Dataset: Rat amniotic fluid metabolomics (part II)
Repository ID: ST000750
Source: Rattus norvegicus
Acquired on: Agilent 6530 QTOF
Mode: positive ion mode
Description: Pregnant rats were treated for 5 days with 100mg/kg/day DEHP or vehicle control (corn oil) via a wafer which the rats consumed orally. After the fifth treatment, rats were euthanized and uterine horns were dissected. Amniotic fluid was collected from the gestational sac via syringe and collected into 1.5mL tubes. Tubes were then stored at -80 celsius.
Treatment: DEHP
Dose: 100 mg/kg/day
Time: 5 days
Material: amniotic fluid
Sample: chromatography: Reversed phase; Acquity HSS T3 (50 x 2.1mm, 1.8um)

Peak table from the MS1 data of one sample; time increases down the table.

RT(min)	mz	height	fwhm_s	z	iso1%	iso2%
0.21	130.005	2.3e3	6	-	-	-
0.33	126.087	2.4e3	9	-	-	-
0.35	130.005	2.6e3	8	-	-	-
0.37	170.984	1.8e3	8	-	-	-
0.41	143.034	2.8e3	8	-	-	-
0.44	184.985	2.1e3	6	-	-	-
0.45	126.086	2.3e3	5	-	-	-
0.48	141.005	6.4e3	3	-	-	-
0.49	99.979	3.0e3	3	-	-	-
0.49	68.983	9.2e3	3	-	-	-
0.49	114.987	8.9e3	3	-	-	-
0.49	142.033	7.9e3	3	-	-	-
0.49	384.927	3.5e3	3	-	-	-
0.49	197.991	3.5e3	3	-	-	-
0.49	169.045	3.4e3	3	-	-	-
0.49	255.940	3.3e3	4	-	-	-
0.49	160.994	3.3e3	3	-	-	-
0.49	239.968	3.1e3	3	-	-	-
0.49	198.941	2.8e3	3	-	-	-
0.49	129.019	2.8e3	3	-	-	-
0.49	130.015	2.2e3	3	-	-	-
0.50	266.018	5.7e3	3	-	-	-
0.50	267.014	5.6e3	3	-	-	-
0.50	184.964	4.9e3	2	-	-	-
0.50	270.947	4.5e3	3	-	-	-
0.50	383.932	2.1e3	2	-	-	-
0.50	239.015	2.0e3	3	-	-	-
0.50	101.007	1.8e3	2	-	-	-
0.51	115.086	8.8e3	3	-	-	-
0.51	129.102	7.6e3	3	-	-	-
0.51	129.138	7.2e3	6	-	-	-
0.51	72.081	4.0e3	6	-	-	-
0.51	70.065	2.3e3	3	-	-	-
0.52	250.949	5.5e3	2	-	-	-
0.53	305.058	8.5e3	2	-	-	-
0.53	237.070	8.3e3	2	-	-	-
0.53	609.119	7.3e3	3	1	31	23
0.53	541.131	6.9e3	4	-	-	-
0.53	677.107	3.7e3	3	-	-	-
0.53	206.956	2.0e3	2	-	-	-
0.54	680.873	8.4e3	2	-	-	-
0.54	155.079	8.3e3	4	-	-	-
0.54	577.009	8.2e3	2	-	-	-
0.54	631.113	6.0e3	3	-	-	-
0.54	563.127	5.9e3	3	-	-	-
0.54	699.100	4.1e3	3	-	-	-
0.54	424.897	2.4e3	3	-	-	-
0.54	178.060	2.0e3	2	-	-	-
0.54	275.038	1.8e3	3	-	-	-
0.54	870.953	8.8e3	2	-	-	-
0.54	313.036	8.3e3	3	-	-	-
0.54	343.026	5.9e3	3	-	-	-
0.54	174.938	5.4e3	2	-	-	-
0.54	514.879	4.4e3	2	-	-	-
0.54	106.951	4.3e3	2	-	-	-
0.54	245.049	3.9e3	3	-	-	-
0.56	400.828	9.5e3	2	-	-	-
0.56	402.824	9.2e3	2	-	-	-
0.56	641.232	7.2e3	2	1	37	-
0.56	344.866	6.1e3	2	-	-	-
0.56	468.816	5.4e3	3	-	-	-
0.56	470.813	4.8e3	2	-	-	-
0.56	405.158	4.7e3	2	-	-	-
0.56	276.879	4.6e3	3	-	-	-
0.56	709.217	3.7e3	3	-	-	-
0.56	731.210	2.2e3	3	-	-	-
0.56	481.122	2.0e3	3	-	-	-
0.57	207.051	9.0e3	3	-	-	-
0.57	580.692	1.8e3	3	-	-	-
0.58	256.820	8.6e3	3	-	-	-
0.58	258.818	5.3e3	3	-	-	-
0.58	508.713	4.4e3	3	-	-	-
0.58	322.811	3.9e3	3	-	-	-
0.58	442.722	3.6e3	2	-	-	-
0.58	566.670	3.4e3	2	-	-	-
0.58	200.041	2.9e3	3	-	-	-
0.59	254.823	6.6e3	3	-	-	-
0.59	382.767	5.4e3	3	-	-	-
0.59	179.089	4.2e3	2	-	-	-
0.59	380.769	3.6e3	3	-	-	-
0.59	266.849	8.4e3	3	-	-	-
0.59	450.753	4.8e3	3	-	-	-
0.59	334.837	4.5e3	3	-	-	-
0.59	518.741	4.0e3	3	-	-	-
0.59	510.709	3.2e3	3	-	-	-
0.59	578.698	2.8e3	3	-	-	-
0.59	98.919	2.6e3	3	-	-	-
0.59	520.740	2.5e3	3	-	-	-
0.59	646.684	1.9e3	4	-	-	-
0.59	774.626	1.9e3	2	-	-	-
0.61	890.551	2.1e3	4	-	-	-
0.62	175.038	5.6e3	4	-	-	-
0.62	430.678	5.6e3	2	-	-	-
0.62	380.902	4.9e3	2	-	-	-
0.62	429.047	3.2e3	3	-	-	-
0.62	490.637	3.1e3	2	-	-	-
0.62	488.637	3.1e3	2	-	-	-
0.62	892.546	2.5e3	4	-	-	-
0.62	780.438	2.5e3	4	-	-	-
0.62	385.100	2.5e3	2	-	-	-
